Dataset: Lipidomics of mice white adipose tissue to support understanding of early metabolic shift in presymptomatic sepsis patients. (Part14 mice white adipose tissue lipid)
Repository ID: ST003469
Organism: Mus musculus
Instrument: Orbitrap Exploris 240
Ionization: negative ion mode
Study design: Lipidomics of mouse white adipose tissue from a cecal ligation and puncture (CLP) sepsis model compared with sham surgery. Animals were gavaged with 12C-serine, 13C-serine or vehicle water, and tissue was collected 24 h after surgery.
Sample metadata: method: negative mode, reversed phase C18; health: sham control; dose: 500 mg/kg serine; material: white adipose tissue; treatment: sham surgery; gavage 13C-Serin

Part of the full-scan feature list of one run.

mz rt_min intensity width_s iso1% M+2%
823.549 6.22 1.7e5 6 - -
776.439 6.22 1.3e5 6 - -
786.469 6.23 6.9e5 6 43 -
694.481 6.23 3.8e5 21 - -
916.425 6.23 2.8e5 7 52 -
558.473 6.23 2.0e5 5 - -
863.162 6.24 1.7e5 9 - -
706.481 6.25 6.7e5 9 41 -
343.994 6.25 1.3e5 5 - -
504.134 6.26 2.1e5 20 - -
378.918 6.26 1.3e5 16 - -
572.225 6.27 1.5e5 6 - -
641.126 6.27 1.5e5 6 - -
747.516 6.27 1.4e5 6 - -
582.254 6.27 1.3e5 4 - -
755.175 6.29 3.4e5 7 - -
771.517 6.29 3.3e5 9 51 -
203.074 6.29 3.2e5 5 - -
756.174 6.29 3.1e5 5 76 -
502.137 6.29 3.0e5 22 - -
639.127 6.29 2.5e5 7 - -
640.128 6.29 2.1e5 6 - -
768.188 6.29 1.7e5 7 - -
956.517 6.29 1.7e5 6 55 -
843.149 6.29 1.5e5 5 - -
801.141 6.30 7.7e5 6 53 24
800.146 6.30 7.5e5 6 - -
808.037 6.30 7.0e5 6 59 102
753.541 6.30 2.3e5 7 - -
878.077 6.30 1.6e5 5 83 -
775.067 6.30 1.6e5 4 - -
868.532 6.30 1.4e5 10 - -
614.131 6.31 2.3e5 6 - -
952.052 6.32 2.0e5 5 - -
341.049 6.32 1.5e5 17 - -
812.543 6.34 8.7e5 7 46 14
893.155 6.34 7.8e5 6 77 64
843.539 6.34 5.1e5 6 49 -
885.549 6.34 2.9e5 8 54 -
954.050 6.34 1.7e5 5 49 -
933.135 6.34 1.6e5 5 67 81
748.491 6.34 1.4e5 4 58 -
727.108 6.35 8.4e5 6 66 -
834.564 6.35 7.0e5 10 48 17
786.507 6.35 3.4e5 6 62 -
730.109 6.35 2.7e5 3 - -
894.547 6.35 2.2e5 8 - -
804.105 6.35 2.0e5 7 65 55
931.149 6.35 2.0e5 5 - -
1007.149 6.35 1.3e5 5 - -
659.362 6.36 7.0e5 7 37 33
685.310 6.36 4.4e5 6 39 93
669.391 6.36 4.3e5 6 40 -
803.103 6.36 2.1e5 7 - -
640.437 6.36 2.0e5 6 41 -
880.154 6.36 1.5e5 4 - -
649.333 6.38 7.9e5 7 37 74
689.305 6.38 1.5e5 5 - -
695.339 6.38 1.5e5 5 54 -
221.842 6.39 5.0e5 21 - -
712.492 6.39 4.2e5 8 48 -
261.892 6.39 2.4e5 19 - -
271.921 6.39 1.8e5 16 - -
263.889 6.39 1.7e5 18 - -
207.976 6.40 1.9e5 20 - -
669.469 6.40 1.4e5 21 42 -
491.359 6.40 1.4e5 19 - -
618.450 6.41 6.2e5 7 39 9
869.555 6.41 1.7e5 8 - -
241.946 6.41 1.4e5 16 - -
219.845 6.42 8.0e5 21 - -
548.186 6.42 4.9e5 6 - -
547.192 6.42 1.7e5 7 - -
740.521 6.43 1.8e5 4 58 -
257.819 6.43 1.7e5 18 - -
708.494 6.43 1.7e5 8 47 -
550.183 6.45 1.7e5 7 33 -
747.567 6.47 2.0e5 8 53 -
746.500 6.47 2.0e5 8 - -
352.853 6.47 1.6e5 4 - -
784.549 6.48 9.3e5 8 51 16
863.163 6.48 6.0e5 8 - -
255.822 6.48 2.2e5 18 - -
695.485 6.48 2.1e5 7 - -
456.405 6.48 1.7e5 5 29 -
773.533 6.49 5.5e5 8 50 -
897.549 6.49 4.3e5 6 - -
764.514 6.49 1.5e5 4 - -
308.908 6.49 1.4e5 18 - -
720.496 6.50 7.6e5 6 50 -
774.069 6.50 3.1e5 5 - -
790.578 6.50 1.9e5 3 - -
411.384 6.50 1.8e5 4 - -
209.834 6.50 1.6e5 18 - -
864.163 6.51 3.9e5 6 86 52
816.071 6.51 2.6e5 3 76 -
868.047 6.51 2.6e5 5 - -
789.579 6.51 2.3e5 6 - -
794.555 6.51 2.1e5 4 - -
771.145 6.51 1.5e5 3 - -
